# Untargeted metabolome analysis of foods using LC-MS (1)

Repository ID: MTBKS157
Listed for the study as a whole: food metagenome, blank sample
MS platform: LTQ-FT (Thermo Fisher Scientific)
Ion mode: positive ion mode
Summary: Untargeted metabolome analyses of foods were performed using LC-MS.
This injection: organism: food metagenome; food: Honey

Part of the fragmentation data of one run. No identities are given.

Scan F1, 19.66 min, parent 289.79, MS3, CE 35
strong (>30%): 272.1688 254.2128
medium (5-30%): 168.6823 165.3439 151.0519 140.8060

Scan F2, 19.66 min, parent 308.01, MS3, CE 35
strong (>30%): 289.9496 278.1140 272.1708
medium (5-30%): 279.8998 259.9569 244.9570 217.7799 214.0641 198.9332 197.7833 194.1981 190.0652
weak (<5%): 232.3757 230.3828 224.0954 145.9541

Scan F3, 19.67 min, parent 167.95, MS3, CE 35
strong (>30%): 149.9598 126.0234 110.0186
medium (5-30%): 140.0748 138.0030 126.9205 125.4012
weak (<5%): 122.0577 108.0073

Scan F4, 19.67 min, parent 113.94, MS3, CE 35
strong (>30%): 95.8553

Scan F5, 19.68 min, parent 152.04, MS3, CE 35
strong (>30%): 134.9761
weak (<5%): 109.8323

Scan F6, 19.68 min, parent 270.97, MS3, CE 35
strong (>30%): 253.0959
medium (5-30%): 243.0546 240.9226 234.9678 225.2716 209.1056 197.1600 193.1237 191.0340 189.1397 179.2417 162.9725 150.9126 133.0285 128.7076 126.9062 119.0048 110.8846 80.8131
weak (<5%): 254.1033 210.9943 199.2264 183.2019 173.1214 148.8826 134.9732 122.7768 109.1508

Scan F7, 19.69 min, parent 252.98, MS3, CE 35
strong (>30%): 235.0658 224.9974 223.1293 209.2663 207.1087 205.1168 192.9217 177.2692 155.0283 149.1002 144.9501 133.0077 127.0015
medium (5-30%): 172.8873

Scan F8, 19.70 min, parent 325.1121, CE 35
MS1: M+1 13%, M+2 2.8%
strong (>30%): 288.8705
medium (5-30%): 307.0267 288.1810 271.0953 258.8571 253.0735 162.9031 144.8913
weak (<5%): 247.0494 223.0776 216.8933 127.0538

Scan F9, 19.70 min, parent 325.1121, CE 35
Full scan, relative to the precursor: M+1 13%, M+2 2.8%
strong (>30%): 308.0499 289.8710
medium (5-30%): 289.2423 272.0262 270.2236 269.2148 268.1556 259.9996 259.3256 253.9907 162.9478
weak (<5%): 279.9956 230.1160 218.0215 164.0723 146.0173 144.9272 126.9593

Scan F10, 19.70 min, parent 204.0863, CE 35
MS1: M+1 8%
strong (>30%): 186.0077 167.9692 113.8976
medium (5-30%): 156.0050 149.9556 144.9879 143.9290 137.9142 125.9359 95.9010
weak (<5%): 186.9325 127.0215 109.9659 83.9637

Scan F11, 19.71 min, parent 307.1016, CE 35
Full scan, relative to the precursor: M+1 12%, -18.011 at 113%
strong (>30%): 289.0938 271.1107
medium (5-30%): 279.0225 260.8839 258.9223 252.9731 243.0327 241.0602 229.0071 198.9182 162.9389 145.0062 126.9405
weak (<5%): 277.1647 247.1194 235.0758 224.9493 216.9690 210.9660 207.0405 204.0979 203.0262 181.1369 174.8898 108.9775

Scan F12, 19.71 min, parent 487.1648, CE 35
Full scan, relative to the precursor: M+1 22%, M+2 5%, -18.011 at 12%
strong (>30%): 325.0633 288.7569
medium (5-30%): 469.1573 468.2253 451.1335 324.3451 306.1663 276.1171 271.2514 247.0722 163.0743
weak (<5%): 477.5332 469.9529 458.3297 455.9119 450.1741 426.3427 424.2734 415.3075 406.4044 379.2558 307.0493 277.2258 259.3138 253.1054 234.1034 228.8906 223.0114

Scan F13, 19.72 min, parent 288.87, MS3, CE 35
strong (>30%): 271.1676 252.9357 225.1560
medium (5-30%): 261.0787 243.1601 228.9865 223.0537 210.7503 203.2103 187.0738 170.9959 165.0063 162.9451 147.0469 127.0346 109.0782
weak (<5%): 253.6000 217.3053 183.2152 173.2511 130.5262

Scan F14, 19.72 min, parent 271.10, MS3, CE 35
strong (>30%): 253.0968 241.1290 235.1320 181.0421
medium (5-30%): 243.1334 223.1909 211.0532 192.9547 190.9600 173.1109 165.1416 144.9591 143.0909 127.0129 98.9405 96.8614
weak (<5%): 216.9966 212.9895 195.0871 189.0123 175.0837 166.8710 162.8237 160.7965 151.0672 138.9040 109.1824 105.0282

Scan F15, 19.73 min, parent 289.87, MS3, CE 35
strong (>30%): 271.9829 208.0738
medium (5-30%): 273.0674 254.2374 190.0415 160.8780 113.1725 109.9169 109.3073 93.3137
weak (<5%): 228.0623

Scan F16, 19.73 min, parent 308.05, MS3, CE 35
strong (>30%): 289.9729
medium (5-30%): 279.9454 272.5235 265.1764 262.0223 261.2835 260.1346 244.1714 241.8598 234.4030 229.9607 228.6490 198.0357 184.0803 171.7666 146.3004 139.1111 119.0432
weak (<5%): 201.6965 200.0649

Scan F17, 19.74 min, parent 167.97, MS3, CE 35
strong (>30%): 150.0173 137.9850 125.9917 109.9521
medium (5-30%): 126.8331 122.0634
weak (<5%): 140.0365 124.7499 108.1245 95.9393

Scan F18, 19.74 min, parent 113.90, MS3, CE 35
strong (>30%): 95.8611

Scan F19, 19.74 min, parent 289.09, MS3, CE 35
strong (>30%): 271.0456 252.9729
medium (5-30%): 261.5334 260.8786 259.0191 247.2307 241.0463 235.0132 231.1492 229.1626 215.0132 210.7238 199.0635 196.9304 193.1472 191.0397 187.0728 177.0687 172.8755 167.1279 162.9155 144.9980 127.0963
weak (<5%): 245.1884 217.0623 205.0414 183.2995 110.9534

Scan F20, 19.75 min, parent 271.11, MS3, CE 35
strong (>30%): 253.1217 243.0905 225.1207 223.1084 126.9831
medium (5-30%): 235.1345 229.1062 217.0824 212.9865 211.1855 207.4611 198.1564 195.1915 187.3506 182.8255 180.8674 179.0540 169.0944 165.1185 162.9919 146.9658 116.9576
weak (<5%): 159.0605 154.6887

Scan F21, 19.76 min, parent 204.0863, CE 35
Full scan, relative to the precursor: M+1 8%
strong (>30%): 185.9739 167.8977 113.9118
medium (5-30%): 155.9706 150.0027 144.9368 143.9278 137.9522 125.9627 95.9639
weak (<5%): 162.0658 127.0074 83.9565

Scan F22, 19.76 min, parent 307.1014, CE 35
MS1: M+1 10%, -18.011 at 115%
strong (>30%): 289.0586 271.0681
medium (5-30%): 279.0515 261.0106 252.9960 246.8417 243.1667 240.9359 229.1927 224.9882 198.9317 175.0924 162.9145 145.0338 126.9162
weak (<5%): 277.2081 265.2025 258.7399 223.1605 219.0827 216.9829 210.9856 202.9749 201.1827 181.0369 130.1435 129.0666 116.8851

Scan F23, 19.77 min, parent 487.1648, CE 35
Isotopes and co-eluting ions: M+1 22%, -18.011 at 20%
strong (>30%): 324.9415
medium (5-30%): 469.2239 468.4332 451.3114 397.1293 307.2104 288.8580 222.9651
weak (<5%): 450.2112 432.9674 421.0042 384.2555 367.0694 361.2515 344.1503 326.0523 307.9688 277.0776 276.1644 144.8516

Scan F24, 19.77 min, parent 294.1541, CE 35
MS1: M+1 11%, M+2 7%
strong (>30%): 276.1226

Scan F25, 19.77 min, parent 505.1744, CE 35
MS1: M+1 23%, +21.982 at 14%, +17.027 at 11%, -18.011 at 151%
strong (>30%): 487.1810 486.2085
medium (5-30%): 469.1824 468.2303 465.1597 450.3350 421.4832 359.1658 343.0251 342.2827 325.2367 276.1411
weak (<5%): 496.3731 488.0710 473.0016 463.2984 460.4230 458.9072 433.2250 415.1881 399.1549 360.1802 306.0967 276.8929

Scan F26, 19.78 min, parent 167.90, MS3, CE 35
strong (>30%): 149.9452 137.9365 125.9130 109.9468
medium (5-30%): 127.0747 97.9922
weak (<5%): 121.9413 108.0119

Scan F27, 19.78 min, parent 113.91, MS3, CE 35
strong (>30%): 95.9680

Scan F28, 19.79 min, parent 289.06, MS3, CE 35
strong (>30%): 271.0538 253.0849
medium (5-30%): 261.3563 260.7097 259.1924 243.1564 241.0809 235.1728 231.2034 229.1437 225.2710 211.1777 204.1065 202.2825 201.1112 199.1637 193.2505 186.8804 183.0070 180.3672 179.0189 164.9966 144.9394 126.9807 98.8486
weak (<5%): 175.2188 162.8444 146.9606

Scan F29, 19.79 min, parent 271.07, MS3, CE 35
strong (>30%): 253.1084 241.1271 224.9654 183.0346
medium (5-30%): 243.3461 226.9255 222.8677 213.0120 207.0710 193.2457 187.1898 174.5475 173.1159 170.7243 168.6030 165.1592 127.0421 109.1541 106.9956 98.9249
weak (<5%): 196.7630 156.8937 130.9658

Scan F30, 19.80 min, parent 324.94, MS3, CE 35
strong (>30%): 307.3904 306.1990 288.8198 278.0613 271.0286 253.3464
medium (5-30%): 258.9634 217.1299 205.2975 201.2811
